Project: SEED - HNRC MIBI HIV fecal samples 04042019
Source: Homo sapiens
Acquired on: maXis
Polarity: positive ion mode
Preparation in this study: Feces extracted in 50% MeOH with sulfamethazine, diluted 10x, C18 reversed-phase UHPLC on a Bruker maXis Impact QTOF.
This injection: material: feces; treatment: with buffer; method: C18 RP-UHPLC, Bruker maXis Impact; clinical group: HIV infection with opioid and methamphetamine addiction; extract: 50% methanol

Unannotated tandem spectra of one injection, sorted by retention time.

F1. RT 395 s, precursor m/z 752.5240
Ion m/z,RA
87.046,8
89.061,43
121.066,16
131.072,12
133.088,100
134.091,8
147.082,16
149.098,7
165.093,25
175.099,12
177.114,49
191.109,7
209.120,11
211.135,7
221.141,13
233.193,63
234.196,12
259.209,11
265.167,7
277.219,98
278.223,20
303.236,6
309.193,5
321.246,17
623.370,6
735.497,33
736.500,15
752.523,74

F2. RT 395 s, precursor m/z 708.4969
Ion m/z,RA
87.046,6
89.061,40
121.066,19
131.072,9
133.088,95
134.091,7
147.082,17
149.098,6
165.093,26
167.108,5
175.098,11
177.114,45
191.109,7
209.120,11
211.135,6
221.141,12
233.193,68
234.196,13
259.209,10
265.167,6
277.219,100
278.223,23
303.235,6
321.246,17
579.344,8
691.470,38
692.474,15
708.497,61

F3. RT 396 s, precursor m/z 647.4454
Ion m/z,RA
87.046,7
89.062,42
121.067,32
131.072,6
133.088,77
134.091,5
135.083,4
147.083,26
149.098,11
163.114,6
165.094,32
166.097,3
167.109,4
175.100,5
177.115,27
191.109,6
193.125,4
209.120,10
211.136,4
221.141,5
233.193,95
234.197,18
259.209,9
275.241,4
277.220,100
278.224,21
321.247,8
647.445,3

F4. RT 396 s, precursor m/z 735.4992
Ion m/z,RA
87.046,10
89.062,44
121.067,20
131.072,9
133.088,90
134.091,7
147.083,21
149.098,10
163.114,5
165.093,25
167.109,4
175.099,10
177.115,37
191.109,7
193.125,5
209.120,9
211.136,5
221.141,7
233.193,78
234.197,14
235.136,3
259.209,11
275.241,5
277.220,100
278.224,21
303.236,5
321.247,11
735.499,6

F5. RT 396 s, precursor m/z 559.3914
Ion m/z,RA
87.046,4
89.062,41
93.072,3
119.051,3
119.087,3
121.067,48
122.070,5
133.088,58
134.092,5
135.083,5
147.083,29
148.086,3
149.098,11
159.119,3
163.114,6
165.093,40
166.097,5
167.108,3
177.115,18
191.109,4
209.120,12
233.193,100
234.197,19
259.209,5
277.220,83
278.224,18
321.247,4
447.264,5

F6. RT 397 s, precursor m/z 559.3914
Ion m/z,RA
87.046,4
89.062,41
93.072,3
119.051,3
119.087,3
121.067,48
122.070,5
133.088,58
134.091,4
135.083,5
147.083,29
148.086,3
149.098,11
159.119,3
163.114,6
165.093,39
166.097,5
167.109,3
177.116,18
191.109,4
209.120,11
233.193,100
234.197,19
259.209,5
277.220,80
278.224,17
321.246,4
447.265,5

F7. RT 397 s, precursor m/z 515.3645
Ion m/z,RA
87.046,3
89.062,37
93.072,4
119.051,4
119.087,4
121.067,63
122.070,6
133.088,45
134.091,3
135.083,5
135.119,3
147.083,30
148.086,3
149.098,11
150.070,3
159.120,3
163.114,6
165.093,43
166.097,5
177.116,13
209.120,12
233.193,100
234.197,19
259.209,3
277.220,65
278.224,14
321.246,3
403.238,6

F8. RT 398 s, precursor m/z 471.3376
Ion m/z,RA
89.061,37
91.056,4
93.072,7
118.079,3
119.051,5
119.087,5
121.067,95
122.070,9
133.088,40
134.092,3
135.083,7
135.119,4
147.083,35
148.086,4
149.098,10
150.070,4
159.119,5
163.114,6
165.093,56
166.097,7
177.117,11
209.120,14
233.193,100
234.197,20
277.220,55
278.224,12
315.185,3
359.211,11

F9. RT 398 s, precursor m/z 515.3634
Ion m/z,RA
87.046,3
89.061,39
93.072,5
119.051,4
119.087,4
121.066,66
122.070,6
133.088,46
134.091,3
135.083,6
135.118,3
147.082,32
148.086,4
149.098,11
150.070,3
159.119,4
163.114,6
165.093,42
166.096,5
177.116,13
209.120,12
233.193,100
234.196,18
259.208,3
277.219,66
278.223,13
321.246,3
403.236,7

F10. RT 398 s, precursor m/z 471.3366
Ion m/z,RA
89.061,40
91.056,4
93.071,8
119.051,5
119.087,5
121.066,95
122.070,9
133.088,40
134.091,3
135.082,7
135.118,3
147.082,35
148.086,4
149.098,10
150.070,5
159.119,5
163.114,6
165.093,56
166.096,7
177.117,10
209.120,14
233.193,100
234.197,19
277.219,55
278.223,12
315.184,3
359.210,11
360.214,3

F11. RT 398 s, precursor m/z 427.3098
Ion m/z,RA
89.061,27
91.056,3
93.072,9
103.056,4
119.051,4
119.086,4
121.066,100
122.070,10
133.087,23
135.082,4
135.119,2
147.082,23
148.086,3
149.098,7
150.070,4
159.119,4
163.113,4
165.093,47
166.096,6
177.126,6
209.119,11
227.130,3
233.193,58
234.196,11
271.157,3
277.219,25
278.221,6
315.183,13

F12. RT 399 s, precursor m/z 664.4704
Ion m/z,RA
87.046,6
89.061,38
121.067,20
131.072,7
133.088,89
134.091,7
147.082,17
149.098,7
165.093,29
167.109,5
175.099,7
177.114,42
191.109,7
209.119,13
211.135,5
221.141,10
233.193,70
234.196,13
259.208,9
265.167,5
277.219,100
278.223,20
303.235,4
321.246,14
535.317,10
647.443,33
648.446,13
664.470,39

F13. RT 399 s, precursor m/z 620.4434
Ion m/z,RA
87.046,4
89.061,37
121.067,24
131.072,5
133.088,82
134.091,6
147.082,17
149.098,7
163.114,4
165.093,34
175.099,5
177.114,38
191.109,6
209.120,15
211.135,4
221.141,8
233.193,75
234.196,14
259.208,9
265.167,4
277.219,100
278.223,19
321.246,14
491.290,15
492.294,4
603.416,33
604.420,13
620.443,25

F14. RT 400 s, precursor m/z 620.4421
Ion m/z,RA
87.046,5
89.061,38
121.066,26
131.072,6
133.087,83
134.091,6
147.082,19
149.098,8
165.092,35
166.096,4
175.099,4
177.114,39
191.108,7
209.119,13
211.135,4
221.140,9
233.192,78
234.195,14
259.208,8
265.167,4
277.219,100
278.222,20
321.245,14
491.289,15
492.293,4
603.415,32
604.419,12
620.441,25

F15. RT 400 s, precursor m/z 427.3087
Ion m/z,RA
89.061,28
91.055,4
93.071,9
103.056,3
119.050,4
119.087,5
121.066,100
122.070,10
133.087,26
135.082,5
135.118,3
147.082,26
148.085,3
149.098,7
149.134,3
150.068,5
159.119,4
163.113,4
165.092,50
166.097,5
177.127,6
209.119,11
227.130,3
233.192,61
234.195,11
277.219,24
278.222,6
315.182,13

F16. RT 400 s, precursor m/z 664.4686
Ion m/z,RA
87.045,5
89.061,39
121.066,20
131.072,7
133.087,88
134.091,7
147.082,18
149.098,6
163.113,4
165.093,30
175.098,8
177.114,41
191.109,7
209.119,13
211.135,5
221.140,10
233.192,71
234.196,12
259.208,9
265.167,6
277.219,100
278.222,21
303.235,5
321.245,15
535.315,11
647.442,35
648.445,14
664.469,40

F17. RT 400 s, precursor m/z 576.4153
Ion m/z,RA
87.045,4
89.061,37
121.066,33
131.071,4
133.087,79
134.091,6
147.082,20
149.098,7
163.113,5
165.092,43
166.096,5
167.107,4
177.114,35
191.108,6
209.119,17
221.140,8
233.192,80
234.195,15
259.208,7
277.219,100
278.222,20
321.245,13
359.210,4
447.263,24
448.266,6
559.388,33
560.392,12
576.416,13

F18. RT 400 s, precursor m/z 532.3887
Ion m/z,RA
89.061,44
121.066,53
122.070,5
133.087,79
134.091,6
135.082,4
147.082,25
149.098,8
163.113,5
165.092,60
166.096,7
177.114,32
191.108,5
209.119,25
221.140,6
233.192,93
234.195,17
259.208,5
277.219,100
278.222,21
315.183,7
321.245,12
359.209,5
403.236,42
404.239,9
515.362,29
516.365,9
532.387,6

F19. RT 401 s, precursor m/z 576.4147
Ion m/z,RA
87.045,4
89.061,42
121.066,37
131.071,4
133.087,80
134.091,5
147.082,22
149.097,7
163.113,5
165.092,44
166.096,5
167.108,4
177.114,35
191.108,5
209.119,16
221.140,8
233.192,83
234.195,16
253.146,4
259.207,7
277.218,100
278.222,21
321.245,13
447.262,24
448.266,6
559.388,30
560.391,11
576.414,14

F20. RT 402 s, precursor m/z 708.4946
Ion m/z,RA
87.045,7
89.061,41
121.066,17
131.071,9
133.087,90
134.091,7
147.081,17
149.097,7
165.092,26
167.108,5
175.098,9
177.113,44
191.108,8
209.119,11
211.134,6
221.140,11
233.192,64
234.195,11
259.208,10
265.166,6
277.218,100
278.222,21
303.234,6
321.245,18
579.342,8
691.468,36
692.471,16
708.494,59

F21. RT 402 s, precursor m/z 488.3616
Ion m/z,RA
89.061,46
93.071,6
121.066,86
122.069,9
133.087,69
134.091,5
135.082,5
147.082,31
149.097,10
163.113,6
165.092,86
166.096,9
177.114,25
209.119,29
210.123,5
233.192,100
234.195,19
271.156,7
277.158,4
277.218,86
278.221,20
315.182,7
321.244,6
359.209,64
360.212,14
381.192,5
471.334,19
472.340,5

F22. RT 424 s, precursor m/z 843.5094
Ion m/z,RA
87.044,3
88.048,1
131.072,1
233.190,1
277.216,1
278.221,1
839.553,1
840.554,2
841.569,1
843.508,100

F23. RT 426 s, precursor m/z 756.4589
Ion m/z,RA
755.456,100
756.459,39

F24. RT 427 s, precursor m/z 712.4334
Ion m/z,RA
711.429,100
712.433,36

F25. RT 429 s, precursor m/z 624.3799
Ion m/z,RA
477.990,3
540.006,6
558.017,2
622.029,61
624.380,100

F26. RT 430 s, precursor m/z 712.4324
Ion m/z,RA
709.486,2
712.432,100

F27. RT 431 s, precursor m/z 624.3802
Ion m/z,RA
393.972,2
475.992,2
477.990,5
540.006,11
558.016,3
622.029,100
624.380,69

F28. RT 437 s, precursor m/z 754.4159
Ion m/z,RA
86.005,1
130.032,1
132.030,1
133.083,1
147.082,1
165.087,1
174.059,1
177.113,1
218.084,1
219.085,1
233.189,1
277.215,2
278.221,1
279.223,1
695.430,1
735.500,1
751.456,3
752.470,1
754.418,100

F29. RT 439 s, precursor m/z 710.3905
Ion m/z,RA
86.006,1
88.003,1
89.061,1
130.032,1
132.031,1
133.086,1
165.090,1
174.058,1
177.115,1
220.081,1
233.187,2
234.200,1
235.198,1
277.216,1
651.405,2
652.414,1
707.437,4
708.452,1
710.391,100

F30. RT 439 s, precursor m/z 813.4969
Ion m/z,RA
101.060,2
233.191,1
277.215,1
278.218,1
809.546,1
810.548,2
811.546,1
813.497,100

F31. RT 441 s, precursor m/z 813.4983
Ion m/z,RA
101.060,2
102.064,1
121.064,1
129.102,1
133.087,1
234.193,1
277.217,1
809.547,1
810.544,2
811.404,1
811.551,1
813.497,100

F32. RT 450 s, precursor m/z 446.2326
Ion m/z,RA
128.955,3
334.108,4
387.254,2
443.333,6
444.333,3
446.233,100

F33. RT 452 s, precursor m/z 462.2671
Ion m/z,RA
208.044,46
209.043,12
210.041,5
310.319,5
405.268,3
427.234,2
444.258,76
445.260,22
446.265,3
462.267,100

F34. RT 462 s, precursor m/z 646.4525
Ion m/z,RA
89.059,4
115.075,100
116.080,5
121.067,2
147.081,6
159.099,2
165.092,4
177.133,2
209.119,2
233.189,16
234.192,3
247.152,3
256.144,2
277.217,16
278.221,6
646.455,26

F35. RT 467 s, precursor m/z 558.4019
Ion m/z,RA
115.076,100
116.079,17
128.955,9
147.084,9
165.092,11
233.195,14
234.191,12
277.214,13
519.258,8
555.518,8
558.394,16

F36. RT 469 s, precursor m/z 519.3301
Ion m/z,RA
128.952,1
153.052,1
168.078,1
197.081,1
226.116,1
256.128,1
407.201,1
519.329,100

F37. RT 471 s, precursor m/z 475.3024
Ion m/z,RA
128.954,1
197.080,1
251.047,16
252.052,2
307.110,12
308.114,3
363.174,14
364.180,4
417.294,1
419.229,1
475.303,100

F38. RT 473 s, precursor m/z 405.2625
Ion m/z,RA
319.195,8
320.196,5
337.209,10
405.260,100

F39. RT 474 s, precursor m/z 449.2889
Ion m/z,RA
111.040,5
449.286,100

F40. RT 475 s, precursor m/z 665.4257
Ion m/z,RA
121.066,1
129.091,2
130.096,1
133.085,1
233.190,2
278.220,1
325.210,1
663.459,1
665.423,100

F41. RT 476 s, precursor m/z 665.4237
Ion m/z,RA
233.191,2
277.221,2
665.423,100

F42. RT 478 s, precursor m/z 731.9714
Ion m/z,RA
89.059,34
117.093,25
133.086,92
177.091,92
177.112,100
277.214,28
554.332,34
690.927,44
729.454,27

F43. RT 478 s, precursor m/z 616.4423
Ion m/z,RA
129.092,100
130.094,4
204.974,6
233.188,5
247.933,4
248.983,5
277.215,12
290.930,5
329.955,4
331.953,12
351.958,9
393.973,15
415.970,13
455.990,21
475.989,12
477.986,32
519.258,5
540.006,76
554.327,4
558.020,14
597.458,6
613.442,7

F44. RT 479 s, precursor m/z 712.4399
Ion m/z,RA
89.059,3
128.940,1
133.087,6
177.094,4
178.094,2
213.096,1
261.130,1
306.277,3
349.184,1
481.267,1
709.461,3
710.471,2
712.438,100

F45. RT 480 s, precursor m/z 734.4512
Ion m/z,RA
165.089,4
179.048,6
306.284,7
308.089,11
690.424,6
690.931,9
732.497,4
734.451,100

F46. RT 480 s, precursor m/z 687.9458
Ion m/z,RA
89.060,70
133.088,88
177.092,100
177.112,74
283.136,29
685.378,28
685.430,30

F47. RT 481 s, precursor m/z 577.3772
Ion m/z,RA
93.072,1
128.956,2
133.087,1
164.010,1
233.192,2
277.221,3
279.234,1
519.269,1
577.378,100

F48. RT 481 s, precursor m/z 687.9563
Ion m/z,RA
89.062,57
133.087,100
177.096,53
213.090,45
239.113,38
646.903,45
647.400,56

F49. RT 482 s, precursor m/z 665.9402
Ion m/z,RA
89.062,20
133.088,24
134.095,7
159.082,7
166.095,13
167.108,7
177.093,100
178.098,13
188.106,10
221.139,7
233.193,10
239.112,11
277.221,20
339.296,7
624.895,6

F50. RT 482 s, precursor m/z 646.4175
Ion m/z,RA
89.061,50
133.088,80
177.093,100
195.085,23
233.193,43
543.266,23
635.926,22

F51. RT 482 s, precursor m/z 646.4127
Ion m/z,RA
89.063,3
128.958,2
133.090,4
177.096,1
213.097,1
221.142,1
227.136,1
233.192,1
239.110,2
265.129,1
437.243,1
611.372,1
643.411,1
643.895,2
644.031,1
646.411,100
